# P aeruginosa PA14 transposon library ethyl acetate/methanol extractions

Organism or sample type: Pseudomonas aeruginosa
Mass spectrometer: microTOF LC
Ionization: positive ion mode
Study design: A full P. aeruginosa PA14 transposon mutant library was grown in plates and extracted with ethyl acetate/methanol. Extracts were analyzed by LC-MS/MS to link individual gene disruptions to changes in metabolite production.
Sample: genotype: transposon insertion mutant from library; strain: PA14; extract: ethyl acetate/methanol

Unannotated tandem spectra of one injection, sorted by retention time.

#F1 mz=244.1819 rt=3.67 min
intense [> 30 %]: [159.070, 175.066, 242.159]
moderate [5–30 %]: [120.043, 130.077, 146.064, 160.074, 162.050, 167.062, 172.079, 176.077, 184.077, 185.088, 186.061, 198.109, 199.059, 200.122, 203.090, 214.080]
faint [≤ 5 %]: [158.083, 169.086, 174.059, 189.071]

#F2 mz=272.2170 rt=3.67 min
intense [> 30 %]: [159.069, 172.079, 184.081, 185.084, 270.186]
moderate [5–30 %]: [130.066, 146.075, 158.059, 160.076, 168.084, 173.085, 175.063, 182.108, 186.093, 188.070, 198.088, 202.110, 229.175, 237.096]
faint [≤ 5 %]: [214.043]

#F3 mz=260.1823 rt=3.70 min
intense [> 30 %]: [159.070, 175.064]
moderate [5–30 %]: [130.068, 146.063, 147.072, 158.063, 160.070, 162.058, 172.077, 174.057, 176.069, 184.078, 186.087, 188.074, 189.078, 198.094, 258.152]
faint [≤ 5 %]: [187.091]

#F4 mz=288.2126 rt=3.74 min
intense [> 30 %]: [159.067, 175.065, 184.081, 198.092, 199.095, 270.185, 286.183]
moderate [5–30 %]: [132.047, 144.041, 145.049, 146.059, 147.067, 155.076, 156.094, 160.087, 162.059, 170.091, 172.081, 173.089, 175.148, 176.067, 183.072, 185.081, 186.089, 196.085, 201.115, 209.037, 213.109, 216.100, 217.122, 223.098, 224.108, 226.132, 255.162, 268.180, 271.195]

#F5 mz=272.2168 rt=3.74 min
intense [> 30 %]: [159.070, 172.076, 184.078, 270.187]
moderate [5–30 %]: [107.148, 146.064, 158.059, 160.076, 168.085, 173.090, 175.068, 176.078, 182.091, 185.086, 186.099, 188.078, 198.094, 199.093, 211.153]
faint [≤ 5 %]: [81.070, 132.076, 145.067, 162.058, 202.087, 227.131, 228.153, 270.306]

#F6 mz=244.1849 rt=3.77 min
intense [> 30 %]: [159.071, 172.077]
moderate [5–30 %]: [158.059, 160.073, 173.087, 175.063, 184.080, 185.086, 186.090, 198.085, 200.077, 242.156]
faint [≤ 5 %]: [187.096]

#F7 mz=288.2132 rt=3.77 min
intense [> 30 %]: [159.070, 175.062, 184.080, 188.074, 270.183, 286.182]
moderate [5–30 %]: [107.089, 117.059, 122.077, 130.078, 132.083, 144.048, 156.078, 160.076, 162.050, 164.060, 171.065, 172.074, 174.053, 176.074, 178.105, 183.074, 185.079, 186.081, 187.091, 198.091, 199.099, 200.107, 202.109, 212.106, 224.109, 229.146, 241.137, 245.113]

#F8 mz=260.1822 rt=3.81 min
intense [> 30 %]: [159.071, 175.064, 186.092]
moderate [5–30 %]: [130.070, 144.044, 146.061, 147.072, 158.062, 160.074, 162.056, 163.058, 172.078, 173.085, 176.069, 188.072, 198.095, 214.126, 258.152]
faint [≤ 5 %]: [187.099]

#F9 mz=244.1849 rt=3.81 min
intense [> 30 %]: [159.071, 172.076]
moderate [5–30 %]: [146.062, 158.066, 160.077, 173.085, 175.062, 184.079, 198.099, 242.157]
faint [≤ 5 %]: [180.084, 186.059, 227.089, 238.207]

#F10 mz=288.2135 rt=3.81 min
intense [> 30 %]: [159.069, 172.077, 175.066, 184.073, 186.092, 270.188, 286.181]
moderate [5–30 %]: [132.054, 143.025, 144.041, 146.062, 158.067, 160.080, 162.058, 170.058, 173.082, 174.061, 176.072, 183.074, 185.079, 187.068, 188.073, 189.074, 190.802, 196.076, 198.092, 199.098, 200.104, 202.089, 213.112, 214.130, 271.189, 272.186]
faint [≤ 5 %]: [163.074, 182.099, 241.152]

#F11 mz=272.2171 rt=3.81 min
intense [> 30 %]: [159.071, 172.078, 184.077, 185.085, 270.188]
moderate [5–30 %]: [130.066, 160.078, 168.083, 173.080, 175.073, 186.092, 198.086, 199.100]
faint [≤ 5 %]: [146.060, 167.074, 174.096, 176.072, 183.071]

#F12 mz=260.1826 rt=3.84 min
intense [> 30 %]: [159.071, 175.066, 186.093]
moderate [5–30 %]: [146.063, 147.071, 158.063, 160.077, 162.058, 172.079, 176.067, 184.077, 187.095, 188.073, 200.111]
faint [≤ 5 %]: [130.067, 163.067, 173.082, 189.080, 258.153]

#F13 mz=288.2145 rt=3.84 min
intense [> 30 %]: [159.071, 270.189]
moderate [5–30 %]: [158.062, 160.075, 172.078, 173.085, 175.065, 184.078, 185.083, 186.089, 198.094, 199.099, 271.194, 272.195, 286.184]
faint [≤ 5 %]: [146.063, 176.061, 247.136]

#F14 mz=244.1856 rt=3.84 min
intense [> 30 %]: [159.073]
moderate [5–30 %]: [104.050, 145.052, 160.074, 168.085, 172.077, 173.084, 175.062, 184.081, 185.085, 186.064, 189.124, 198.097, 242.158]
faint [≤ 5 %]: [120.043, 146.075, 152.956, 170.091, 210.062]

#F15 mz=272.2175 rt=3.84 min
intense [> 30 %]: [159.072, 172.079, 184.077, 270.188]
moderate [5–30 %]: [147.074, 158.060, 160.071, 168.082, 173.078, 175.068, 185.083, 186.088, 188.075, 198.092, 199.105, 203.109, 212.108]
faint [≤ 5 %]: [83.085, 105.034, 111.083, 131.075, 174.065, 176.069, 202.111, 210.108, 256.131, 270.089]

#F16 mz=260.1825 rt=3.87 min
intense [> 30 %]: [159.071, 175.065, 186.092]
moderate [5–30 %]: [130.067, 146.063, 147.069, 158.063, 160.073, 162.058, 172.078, 176.068, 184.078, 188.073, 198.094, 214.125, 258.155]
faint [≤ 5 %]: [144.049, 173.083]

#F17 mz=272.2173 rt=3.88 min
intense [> 30 %]: [159.071, 172.078, 184.079, 270.188]
moderate [5–30 %]: [158.064, 160.071, 173.077, 175.057, 185.085, 186.095, 188.069, 198.091]
faint [≤ 5 %]: [167.082, 168.082, 178.059, 183.064]

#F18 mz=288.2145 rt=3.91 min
intense [> 30 %]: [159.068, 172.076, 175.066, 286.182]
moderate [5–30 %]: [130.066, 132.054, 146.061, 156.086, 158.066, 160.075, 162.056, 171.073, 174.058, 175.157, 176.072, 183.069, 184.078, 185.084, 186.081, 188.073, 189.080, 191.057, 198.095, 200.075, 213.129, 217.122, 234.805, 240.136, 270.190, 271.198]
faint [≤ 5 %]: [110.091, 133.057, 187.076, 196.080, 201.115, 212.108]

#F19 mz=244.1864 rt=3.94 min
intense [> 30 %]: [159.071, 172.078]
moderate [5–30 %]: [160.074, 173.083, 184.079]
faint [≤ 5 %]: [158.059, 242.157]

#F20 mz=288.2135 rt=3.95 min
intense [> 30 %]: [159.071, 162.057, 175.065, 184.079, 188.072, 198.094, 286.182]
moderate [5–30 %]: [130.070, 144.049, 145.052, 146.062, 147.074, 154.054, 156.082, 158.064, 160.081, 172.080, 173.080, 174.062, 176.073, 183.073, 185.087, 186.091, 189.076, 197.086, 200.112, 201.070, 212.108, 215.978, 219.939, 226.126, 228.134, 241.147, 254.156]
faint [≤ 5 %]: [169.086, 227.123]

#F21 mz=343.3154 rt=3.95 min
intense [> 30 %]: [240.235]
moderate [5–30 %]: [183.177, 241.235]

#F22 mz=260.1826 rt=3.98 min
intense [> 30 %]: [159.071, 175.065]
moderate [5–30 %]: [146.063, 147.071, 162.058, 172.077, 176.070, 186.092, 188.073]
faint [≤ 5 %]: [189.077]

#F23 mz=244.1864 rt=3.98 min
intense [> 30 %]: [159.071, 172.076]
moderate [5–30 %]: [146.067, 160.074, 173.084, 186.056]

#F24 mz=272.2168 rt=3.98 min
intense [> 30 %]: [159.071, 172.077, 184.078, 185.085, 270.188]
moderate [5–30 %]: [120.053, 145.056, 160.077, 162.058, 168.083, 170.061, 173.082, 175.067, 183.070, 186.091, 188.077, 198.095, 199.094, 226.127]
faint [≤ 5 %]: [158.066, 168.003, 187.098]

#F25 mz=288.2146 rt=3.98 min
intense [> 30 %]: [159.070, 172.076, 175.065, 184.079, 198.093, 286.183]
moderate [5–30 %]: [116.054, 132.047, 133.001, 144.044, 145.053, 146.069, 147.064, 149.079, 156.077, 158.065, 160.080, 162.059, 170.091, 173.088, 174.059, 176.070, 183.076, 185.083, 186.063, 187.096, 188.078, 199.098, 200.072, 202.089, 212.115, 224.118, 226.119, 233.041, 244.973, 277.108]

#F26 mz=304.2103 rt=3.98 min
intense [> 30 %]: [159.069, 286.183, 287.187]
moderate [5–30 %]: [103.058, 130.070, 146.060, 158.063, 160.077, 162.068, 172.076, 173.080, 174.064, 176.071, 184.074, 186.053, 188.077, 198.094, 240.134]
faint [≤ 5 %]: [147.070, 175.064]

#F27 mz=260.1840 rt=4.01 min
intense [> 30 %]: [159.072, 175.067, 186.094]
moderate [5–30 %]: [146.063, 147.072, 158.063, 160.072, 162.059, 172.078, 173.083, 176.069, 188.074]
faint [≤ 5 %]: [130.067, 144.047, 187.097]

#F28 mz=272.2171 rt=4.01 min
intense [> 30 %]: [159.070, 172.080, 184.079, 185.085, 270.189]
moderate [5–30 %]: [158.059, 160.070, 168.081, 173.083, 175.066, 186.092, 198.093]
faint [≤ 5 %]: [162.058, 183.073, 188.065]

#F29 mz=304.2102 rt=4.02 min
intense [> 30 %]: [286.183]
moderate [5–30 %]: [146.061, 159.071, 160.069, 172.076, 174.057, 175.064, 176.074, 186.053, 198.091, 287.183, 287.272]
faint [≤ 5 %]: [212.108]

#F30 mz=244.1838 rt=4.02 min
intense [> 30 %]: [144.049, 147.068, 159.069, 160.074, 161.046, 172.079, 173.084, 175.064, 184.099, 186.057, 187.070, 188.074, 201.070, 242.168]
moderate [5–30 %]: [132.076, 176.078, 180.178]
